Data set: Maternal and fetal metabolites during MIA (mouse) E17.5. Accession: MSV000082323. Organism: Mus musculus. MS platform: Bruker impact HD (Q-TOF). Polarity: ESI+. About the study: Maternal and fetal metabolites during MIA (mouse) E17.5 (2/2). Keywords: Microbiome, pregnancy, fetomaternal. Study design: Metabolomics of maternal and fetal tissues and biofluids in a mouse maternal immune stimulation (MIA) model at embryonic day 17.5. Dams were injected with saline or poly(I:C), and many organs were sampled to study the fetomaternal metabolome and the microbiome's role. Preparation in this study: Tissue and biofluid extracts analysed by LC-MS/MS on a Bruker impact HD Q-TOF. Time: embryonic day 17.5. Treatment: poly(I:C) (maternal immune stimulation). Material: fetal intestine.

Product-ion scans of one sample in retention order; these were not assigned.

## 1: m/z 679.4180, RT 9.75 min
mz_array = { 147.116, 164.120, 173.092, 184.073, 185.076, 195.007, 198.963, 221.155, 237.105, 267.129, 268.125, 286.891, 323.181, 324.192, 337.100, 337.156, 353.168, 389.875, 454.249, 461.434, 484.152, 509.728, 525.666, 528.297, 536.812, 539.178, 541.109, 546.301, 558.390, 566.110, 597.803, 643.053, 668.557, 677.400, 677.907, 679.419 };
intensity_array = { 1, 1, 1, 23, 2, 1, 1, 1, 1, 2, 1, 1, 2, 2, 1, 1, 1, 1, 1, 1, 1, 1, 1, 1, 1, 1, 1, 1, 1, 1, 1, 1, 1, 4, 1, 100 };

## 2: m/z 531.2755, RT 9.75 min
mz_array = { 81.036, 107.088, 111.045, 117.068, 119.086, 120.086, 129.053, 133.063, 133.103, 134.064, 135.082, 139.112, 151.079, 164.074, 171.118, 235.123, 235.147, 261.110, 263.131, 268.097, 276.190, 277.072, 281.914, 307.118, 308.115, 338.772, 362.989, 368.355, 380.271, 388.749, 397.204, 411.177, 492.196, 509.033, 528.458, 531.273 };
intensity_array = { 2, 4, 8, 4, 100, 12, 3, 10, 4, 5, 8, 2, 2, 5, 3, 2, 3, 3, 20, 3, 2, 3, 2, 6, 2, 2, 3, 2, 2, 2, 7, 3, 3, 2, 4, 24 };

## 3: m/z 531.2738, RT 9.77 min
mz_array = { 81.034, 95.085, 107.091, 111.043, 119.062, 119.085, 120.104, 133.064, 147.083, 157.098, 186.966, 233.053, 243.096, 258.036, 263.128, 264.201, 294.180, 336.838, 348.120, 397.204, 404.767, 411.177, 422.714, 426.010, 435.806, 443.795, 475.197, 487.266, 505.090, 509.687, 511.378, 512.336, 516.823, 529.252, 529.357, 531.274 };
intensity_array = { 5, 4, 4, 3, 4, 100, 5, 13, 4, 4, 3, 3, 4, 3, 7, 5, 4, 3, 4, 8, 5, 4, 5, 3, 3, 4, 4, 5, 3, 4, 4, 4, 4, 4, 4, 29 };

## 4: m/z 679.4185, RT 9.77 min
mz_array = { 104.110, 131.095, 169.020, 184.045, 184.075, 185.077, 186.084, 188.100, 206.992, 256.096, 256.261, 261.194, 264.277, 279.196, 293.303, 339.858, 348.704, 349.234, 374.811, 379.084, 433.733, 456.165, 478.502, 500.204, 503.108, 525.190, 537.475, 537.522, 592.284, 616.407, 629.795, 638.150, 648.992, 676.527, 677.406, 679.416 };
intensity_array = { 5, 5, 4, 6, 45, 12, 5, 5, 5, 6, 5, 4, 7, 6, 4, 5, 4, 5, 5, 4, 6, 5, 5, 5, 5, 5, 5, 7, 7, 7, 4, 5, 7, 5, 11, 100 };

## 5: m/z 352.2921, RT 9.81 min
mz_array = { 77.001, 85.099, 86.096, 95.015, 100.120, 111.114, 124.865, 124.998, 125.145, 131.997, 140.898, 163.040, 166.063, 174.904, 184.072, 185.075, 190.964, 249.917, 250.178, 256.269, 264.239, 264.272, 265.271, 313.314, 314.287, 330.830, 331.307, 339.089, 339.168, 343.245, 343.281, 343.792, 344.279 };
intensity_array = { 7, 10, 11, 5, 6, 3, 4, 5, 7, 4, 5, 5, 3, 4, 100, 11, 3, 5, 5, 4, 5, 71, 4, 4, 5, 4, 6, 3, 6, 6, 14, 17, 3 };

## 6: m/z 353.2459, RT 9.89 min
mz_array = { 85.101, 86.094, 97.099, 101.063, 105.000, 111.116, 113.030, 113.076, 124.998, 127.149, 131.091, 136.136, 184.075, 185.072, 191.019, 193.071, 240.242, 244.904, 256.260, 264.205, 264.273, 265.274, 265.826, 287.235, 303.210, 308.002, 313.290, 331.307, 332.310, 343.283, 343.790, 344.284, 344.297, 350.238, 351.230, 353.245 };
intensity_array = { 4, 4, 4, 4, 4, 5, 3, 5, 4, 4, 3, 5, 100, 4, 5, 6, 3, 3, 8, 4, 52, 16, 2, 3, 7, 5, 4, 10, 5, 25, 19, 10, 10, 4, 11, 77 };

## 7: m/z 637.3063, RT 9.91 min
mz_array = { 141.071, 147.120, 148.122, 163.019, 175.014, 191.004, 227.046, 229.028, 239.051, 253.880, 260.984, 302.919, 307.268, 334.263, 337.021, 338.033, 339.209, 383.048, 387.234, 393.087, 469.122, 470.898, 505.305, 525.192, 526.184, 562.201, 580.308, 581.154, 581.247, 582.144, 582.246, 620.511, 628.178, 634.366, 635.339, 637.304 };
intensity_array = { 1, 2, 2, 1, 2, 1, 1, 1, 2, 1, 1, 1, 2, 1, 12, 3, 1, 1, 1, 15, 6, 1, 1, 7, 5, 2, 1, 1, 29, 2, 13, 1, 1, 2, 1, 100 };

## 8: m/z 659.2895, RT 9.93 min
mz_array = { 138.049, 138.094, 154.051, 205.090, 206.120, 233.199, 241.954, 258.028, 274.096, 311.995, 342.241, 369.190, 372.772, 389.962, 393.197, 407.240, 417.226, 441.165, 493.808, 501.309, 519.708, 526.182, 526.977, 528.852, 531.253, 581.239, 583.250, 587.392, 612.484, 617.086, 627.335, 628.960, 637.872, 638.312, 657.216, 659.288 };
intensity_array = { 3, 4, 3, 2, 3, 3, 6, 4, 3, 3, 3, 2, 3, 3, 2, 2, 4, 3, 2, 3, 3, 3, 4, 4, 3, 3, 4, 3, 2, 3, 3, 3, 2, 3, 2, 100 };

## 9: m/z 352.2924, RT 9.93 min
mz_array = { 85.048, 85.099, 99.058, 99.075, 134.070, 135.014, 161.135, 164.068, 184.075, 195.093, 218.939, 224.171, 239.241, 240.249, 264.270, 265.271, 273.945, 284.261, 293.263, 308.901, 319.206, 330.942, 331.317, 334.270, 343.284, 346.805, 349.310 };
intensity_array = { 3, 4, 5, 6, 3, 3, 5, 4, 100, 6, 2, 5, 5, 5, 56, 8, 6, 3, 2, 3, 6, 5, 4, 5, 18, 2, 4 };

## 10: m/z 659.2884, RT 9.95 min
mz_array = { 124.037, 132.077, 143.052, 164.146, 165.021, 181.026, 184.078, 204.080, 235.843, 254.073, 266.069, 268.951, 274.091, 274.875, 294.319, 308.259, 337.018, 348.987, 413.099, 414.256, 419.074, 432.054, 445.177, 446.985, 451.710, 467.219, 470.678, 500.889, 506.334, 552.357, 578.520, 586.747, 640.323, 641.323, 657.386, 659.286 };
intensity_array = { 6, 6, 5, 6, 8, 9, 6, 5, 8, 5, 5, 10, 12, 10, 5, 6, 6, 6, 10, 6, 7, 12, 10, 12, 6, 7, 7, 5, 9, 6, 6, 7, 6, 6, 11, 100 };

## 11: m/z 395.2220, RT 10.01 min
mz_array = { 142.999, 151.014, 157.020, 158.995, 173.007, 174.992, 177.008, 184.987, 187.069, 189.005, 191.021, 195.073, 201.014, 203.017, 217.058, 263.130, 287.126, 313.167, 331.181, 332.187, 332.222, 333.180, 349.190, 350.217, 351.176, 354.189, 361.148, 367.200, 369.191, 372.206, 373.991, 374.191, 374.853, 390.212, 393.214, 393.301 };
intensity_array = { 11, 8, 7, 15, 13, 50, 7, 10, 7, 33, 14, 8, 7, 8, 13, 7, 7, 12, 15, 9, 7, 11, 20, 8, 14, 7, 8, 100, 9, 53, 7, 8, 7, 7, 11, 24 };

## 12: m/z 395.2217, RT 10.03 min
mz_array = { 118.969, 130.999, 140.012, 140.989, 158.994, 161.018, 169.049, 173.013, 174.991, 185.046, 187.029, 189.003, 191.010, 199.001, 203.034, 207.021, 209.083, 213.043, 301.134, 329.151, 331.179, 347.185, 347.210, 349.193, 350.200, 351.183, 354.198, 356.834, 367.199, 368.207, 370.206, 372.201, 373.205, 390.217, 393.293, 395.225 };
intensity_array = { 15, 21, 15, 19, 20, 20, 17, 30, 58, 23, 20, 48, 20, 14, 20, 14, 25, 24, 18, 20, 60, 24, 17, 86, 25, 23, 57, 14, 100, 19, 14, 89, 24, 23, 59, 85 };

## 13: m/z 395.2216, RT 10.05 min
mz_array = { 127.978, 131.003, 139.998, 157.016, 158.995, 167.017, 173.009, 174.992, 175.013, 177.006, 179.001, 185.011, 185.994, 187.004, 187.028, 189.004, 191.027, 195.077, 217.041, 306.992, 313.163, 330.167, 331.180, 349.190, 351.185, 354.199, 367.203, 368.201, 369.197, 372.204, 373.206, 374.199, 388.188, 390.210, 393.235, 393.302 };
intensity_array = { 9, 13, 13, 13, 12, 11, 18, 18, 12, 24, 9, 13, 11, 13, 16, 19, 18, 13, 11, 10, 12, 12, 42, 67, 16, 16, 81, 12, 13, 100, 24, 37, 11, 14, 14, 40 };

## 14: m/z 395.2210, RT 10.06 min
mz_array = { 125.140, 131.001, 136.077, 143.006, 145.018, 146.998, 155.023, 157.017, 171.995, 172.992, 174.942, 174.991, 176.988, 177.005, 184.080, 184.980, 187.006, 189.007, 191.006, 313.171, 329.175, 331.178, 331.217, 333.176, 347.193, 349.192, 350.194, 351.185, 354.203, 367.202, 372.203, 373.212, 374.202, 390.224, 393.300, 395.221 };
intensity_array = { 12, 24, 13, 13, 24, 16, 13, 23, 29, 13, 16, 41, 22, 30, 16, 14, 15, 40, 24, 27, 16, 68, 26, 17, 21, 79, 30, 17, 20, 100, 53, 19, 28, 13, 68, 23 };

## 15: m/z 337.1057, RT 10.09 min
mz_array = { 80.947, 95.084, 139.040, 176.896, 198.111, 201.964, 218.866, 238.078, 241.056, 256.927, 270.241, 276.924, 295.191, 303.702, 313.205, 314.745, 316.113, 316.852, 323.037, 329.897, 331.212, 332.224, 335.221, 335.258, 337.106 };
intensity_array = { 8, 7, 8, 8, 8, 8, 6, 6, 7, 9, 14, 9, 6, 9, 15, 8, 9, 5, 10, 12, 22, 23, 12, 10, 100 };

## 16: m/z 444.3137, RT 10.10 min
mz_array = { 79.049, 91.052, 121.102, 134.060, 135.054, 136.999, 151.061, 152.074, 156.141, 163.022, 164.068, 179.002, 179.987, 180.952, 192.011, 195.072, 201.940, 203.001, 219.108, 264.198, 265.202, 274.956, 276.197, 277.202, 301.253, 301.850, 314.170, 332.153, 332.187, 337.177, 363.198, 370.261, 423.688, 423.713, 441.195, 444.315 };
intensity_array = { 3, 3, 2, 9, 3, 2, 3, 25, 3, 4, 5, 2, 2, 2, 3, 3, 2, 3, 3, 15, 8, 3, 51, 8, 3, 2, 6, 3, 4, 6, 4, 2, 2, 3, 2, 100 };

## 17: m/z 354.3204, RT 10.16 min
mz_array = { 75.024, 85.099, 86.095, 95.087, 97.103, 124.997, 145.097, 148.075, 159.001, 161.101, 176.134, 179.111, 184.074, 195.073, 243.992, 251.102, 255.260, 256.264, 264.183, 264.265, 265.271, 275.233, 299.150, 310.973, 313.258, 313.286, 315.210, 315.258, 331.249, 331.304, 331.346, 339.141, 343.286, 344.295, 349.315, 354.322 };
intensity_array = { 14, 9, 6, 6, 6, 7, 6, 4, 6, 5, 4, 5, 100, 6, 5, 6, 5, 4, 4, 50, 13, 6, 4, 4, 5, 10, 12, 5, 5, 26, 6, 6, 13, 9, 8, 18 };

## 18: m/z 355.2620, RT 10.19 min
mz_array = { 77.005, 93.036, 113.079, 121.067, 131.090, 184.072, 185.080, 199.026, 240.094, 246.950, 250.159, 251.273, 254.243, 271.247, 321.322, 331.252, 331.300, 332.299, 333.315, 337.167, 350.747, 353.237, 353.314, 355.262 };
intensity_array = { 5, 4, 4, 3, 4, 4, 9, 4, 4, 4, 6, 3, 6, 5, 3, 4, 8, 4, 6, 6, 3, 3, 5, 100 };

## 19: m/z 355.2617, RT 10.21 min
mz_array = { 75.024, 81.067, 117.074, 134.105, 136.090, 143.079, 155.146, 166.165, 184.070, 210.981, 249.740, 264.248, 265.272, 267.264, 268.262, 270.242, 291.772, 300.934, 314.307, 316.957, 326.292, 331.179, 331.260, 331.302, 332.290, 333.827, 338.309, 339.218, 349.310, 351.393, 353.104, 353.283, 355.259 };
intensity_array = { 4, 2, 2, 2, 2, 3, 2, 2, 3, 2, 3, 2, 2, 2, 2, 2, 1, 2, 5, 3, 3, 2, 3, 5, 1, 3, 1, 2, 1, 3, 2, 6, 100 };

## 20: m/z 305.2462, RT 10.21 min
mz_array = { 95.084, 127.037, 133.100, 148.114, 210.922, 238.923, 248.055, 262.835, 285.213, 301.169, 303.145, 305.244 };
intensity_array = { 10, 13, 10, 10, 5, 8, 8, 6, 10, 7, 15, 100 };

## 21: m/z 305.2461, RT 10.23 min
mz_array = { 93.934, 113.059, 121.089, 121.102, 149.132, 164.917, 231.868, 232.093, 261.932, 284.343, 305.245 };
intensity_array = { 10, 12, 8, 8, 5, 5, 6, 4, 6, 4, 100 };

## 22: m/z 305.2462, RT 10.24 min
mz_array = { 166.066, 285.251, 303.315, 305.242 };
intensity_array = { 3, 6, 3, 100 };

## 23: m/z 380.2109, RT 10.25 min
mz_array = { 130.996, 132.998, 140.990, 144.999, 155.015, 157.015, 165.018, 170.998, 171.027, 174.990, 177.005, 185.008, 186.980, 189.005, 198.985, 199.024, 203.023, 209.079, 213.012, 214.027, 215.032, 217.034, 241.071, 267.131, 335.157, 336.773, 338.338, 339.182, 341.185, 354.893, 357.191, 358.199, 359.190, 360.194, 378.295, 380.209 };
intensity_array = { 7, 9, 6, 5, 7, 10, 8, 8, 7, 12, 7, 15, 7, 30, 6, 18, 16, 11, 6, 6, 9, 7, 6, 7, 9, 6, 7, 48, 13, 5, 100, 15, 20, 22, 8, 11 };

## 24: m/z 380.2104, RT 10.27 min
mz_array = { 111.080, 131.001, 140.989, 143.001, 145.898, 157.011, 161.013, 169.022, 170.994, 174.987, 177.004, 183.026, 184.078, 185.047, 189.005, 192.004, 195.070, 199.000, 203.018, 205.016, 207.069, 209.087, 210.099, 237.105, 243.062, 253.077, 336.185, 337.167, 339.180, 340.183, 341.178, 357.193, 358.199, 359.193, 378.289, 380.208 };
intensity_array = { 10, 15, 12, 16, 10, 13, 16, 16, 14, 29, 23, 10, 14, 19, 52, 12, 14, 19, 23, 19, 11, 17, 14, 12, 15, 10, 11, 32, 65, 17, 27, 100, 35, 58, 12, 19 };

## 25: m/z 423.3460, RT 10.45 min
mz_array = { 83.084, 97.103, 116.961, 127.113, 132.995, 136.044, 152.970, 184.074, 192.001, 193.059, 197.063, 225.018, 225.072, 250.809, 253.054, 268.092, 274.012, 299.909, 330.700, 337.163, 338.170, 339.154, 359.230, 364.205, 365.196, 372.846, 373.220, 380.209, 380.284, 386.783, 389.257, 390.264, 397.807, 404.081, 421.229, 423.343 };
intensity_array = { 9, 12, 7, 7, 11, 7, 11, 20, 10, 7, 8, 8, 10, 10, 11, 9, 8, 8, 9, 17, 22, 7, 11, 10, 9, 9, 15, 7, 11, 8, 9, 8, 10, 9, 8, 100 };

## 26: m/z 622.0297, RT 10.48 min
mz_array = { 121.100, 164.151, 171.950, 185.089, 204.086, 240.232, 245.938, 247.935, 266.934, 268.984, 274.935, 284.266, 290.932, 301.206, 310.929, 331.949, 332.913, 335.181, 352.027, 367.344, 376.818, 382.147, 393.970, 394.966, 425.305, 475.974, 477.994, 540.013, 558.021, 587.046, 598.483, 618.925, 619.272, 619.346, 620.365, 622.031 };
intensity_array = { 4, 5, 3, 5, 6, 3, 4, 4, 8, 5, 3, 5, 8, 3, 4, 4, 3, 5, 4, 5, 5, 6, 8, 3, 4, 4, 10, 4, 5, 5, 4, 4, 4, 11, 13, 100 };

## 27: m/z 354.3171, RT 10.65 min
mz_array = { 77.004, 86.097, 95.017, 95.088, 96.083, 109.105, 120.045, 125.000, 151.151, 167.115, 184.074, 185.077, 222.038, 234.177, 238.255, 239.244, 241.974, 257.226, 264.267, 265.270, 285.911, 302.247, 307.937, 309.173, 310.771, 315.289, 329.159, 331.304, 332.307, 333.312, 333.831, 343.286, 344.791, 349.286, 352.372, 354.320 };
intensity_array = { 6, 4, 10, 3, 3, 2, 4, 5, 5, 5, 100, 8, 4, 4, 4, 9, 3, 3, 11, 7, 2, 4, 5, 3, 4, 2, 4, 15, 2, 4, 6, 12, 4, 4, 4, 24 };

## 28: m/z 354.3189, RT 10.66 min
mz_array = { 85.108, 95.016, 95.100, 104.112, 109.101, 123.126, 125.000, 177.003, 184.045, 184.077, 185.080, 197.227, 202.086, 233.862, 234.184, 239.231, 245.140, 256.267, 264.275, 284.287, 295.339, 296.893, 312.002, 313.293, 315.253, 315.817, 331.311, 332.283, 332.310, 338.332, 343.286, 352.310, 354.316 };
intensity_array = { 11, 7, 7, 9, 7, 8, 4, 5, 6, 100, 4, 4, 7, 8, 13, 11, 4, 10, 24, 5, 13, 6, 6, 5, 8, 6, 15, 6, 7, 7, 15, 8, 26 };

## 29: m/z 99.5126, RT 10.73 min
mz_array = { 88.005, 99.512 };
intensity_array = { 100, 57 };

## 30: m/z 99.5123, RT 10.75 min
mz_array = { 78.998, 88.005, 89.002, 97.010, 97.952 };
intensity_array = { 24, 14, 16, 100, 7 };

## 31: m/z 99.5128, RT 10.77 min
mz_array = { 97.009, 99.513 };
intensity_array = { 95, 100 };

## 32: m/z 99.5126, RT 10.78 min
mz_array = { 78.999, 88.005, 97.010 };
intensity_array = { 15, 18, 100 };

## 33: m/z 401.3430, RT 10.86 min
mz_array = { 97.100, 115.959, 117.986, 125.061, 133.100, 135.114, 144.072, 145.064, 157.106, 162.905, 165.023, 171.034, 173.127, 181.018, 184.073, 198.966, 205.109, 211.146, 212.159, 216.941, 246.116, 248.247, 262.265, 273.262, 275.241, 334.163, 346.994, 354.842, 380.763, 383.340, 391.752, 392.252, 399.279, 399.298, 399.328, 401.339 };
intensity_array = { 7, 6, 12, 12, 6, 7, 6, 6, 6, 7, 8, 5, 7, 8, 18, 10, 7, 5, 5, 6, 8, 5, 6, 6, 6, 5, 6, 5, 5, 7, 8, 6, 6, 6, 5, 100 };

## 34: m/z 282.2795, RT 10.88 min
mz_array = { 81.070, 167.145, 203.838, 207.878, 218.027, 233.906, 239.868, 251.913, 253.893, 259.890, 260.873, 263.276, 264.275, 279.911, 282.279 };
intensity_array = { 8, 6, 7, 6, 5, 4, 8, 6, 6, 4, 6, 7, 14, 8, 100 };

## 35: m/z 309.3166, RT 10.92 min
mz_array = { 81.066, 85.102, 88.047, 113.131, 122.841, 132.098, 168.870, 193.156, 194.248, 196.866, 205.156, 238.922, 270.283, 299.120, 301.747, 307.292, 309.319 };
intensity_array = { 9, 23, 10, 14, 8, 13, 9, 10, 14, 12, 9, 8, 64, 20, 6, 10, 100 };

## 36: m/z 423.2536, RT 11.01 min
mz_array = { 114.984, 131.003, 155.037, 156.984, 158.996, 161.982, 167.034, 174.988, 177.005, 181.052, 189.008, 195.025, 197.062, 199.001, 199.028, 205.013, 218.926, 257.111, 337.219, 341.199, 343.221, 359.214, 361.204, 377.215, 378.219, 379.215, 382.224, 384.177, 385.233, 395.229, 396.237, 397.222, 400.236, 402.234, 421.227, 423.253 };
intensity_array = { 16, 17, 26, 15, 23, 16, 30, 50, 25, 18, 47, 15, 16, 20, 22, 16, 19, 30, 17, 34, 20, 56, 27, 100, 16, 17, 21, 19, 19, 65, 36, 17, 85, 25, 17, 19 };

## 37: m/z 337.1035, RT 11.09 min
mz_array = { 90.047, 93.065, 189.004, 217.861, 240.925, 246.232, 247.135, 256.267, 271.163, 281.080, 293.295, 298.254, 298.313, 299.299, 313.781, 331.835, 334.981, 337.108 };
intensity_array = { 7, 6, 4, 4, 6, 6, 4, 5, 9, 6, 6, 6, 100, 4, 4, 4, 4, 55 };

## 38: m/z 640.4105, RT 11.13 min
mz_array = { 87.043, 102.067, 146.085, 200.128, 215.944, 230.130, 250.063, 252.272, 255.159, 287.185, 296.891, 323.891, 325.850, 341.311, 473.272, 475.297, 509.749, 521.708, 530.538, 565.371, 565.867, 574.643, 574.691, 588.847, 634.134, 637.931, 638.367, 638.430, 640.409 };
intensity_array = { 7, 3, 2, 4, 3, 3, 2, 2, 2, 3, 3, 3, 3, 2, 2, 4, 3, 2, 2, 2, 2, 2, 2, 2, 3, 20, 5, 13, 100 };

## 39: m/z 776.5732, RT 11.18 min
mz_array = { 86.097, 98.987, 119.088, 120.163, 126.057, 184.039, 184.074, 185.078, 186.079, 264.270, 288.062, 339.291, 387.291, 413.310, 429.820, 481.381, 500.143, 604.536, 631.550, 635.530, 637.548, 756.492, 756.561, 757.559, 758.561, 772.583, 773.229, 773.560, 773.609, 774.572, 776.576 };
intensity_array = { 2, 1, 1, 1, 1, 3, 100, 5, 1, 1, 1, 2, 2, 2, 1, 1, 1, 1, 1, 2, 1, 1, 12, 9, 3, 6, 1, 2, 3, 7, 14 };

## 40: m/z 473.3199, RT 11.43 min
mz_array = { 109.092, 117.070, 126.023, 136.926, 168.041, 173.040, 184.076, 191.046, 197.047, 210.949, 211.953, 231.933, 245.225, 249.008, 249.067, 250.072, 305.135, 306.133, 317.131, 331.129, 361.137, 361.194, 362.192, 366.135, 395.943, 400.967, 403.924, 405.171, 413.963, 417.188, 417.254, 418.257, 429.016, 469.477, 471.327, 473.318 };
intensity_array = { 3, 2, 3, 4, 3, 4, 3, 3, 3, 4, 3, 4, 2, 5, 47, 6, 31, 8, 3, 2, 5, 100, 11, 3, 3, 4, 3, 3, 3, 2, 62, 11, 3, 3, 11, 84 };
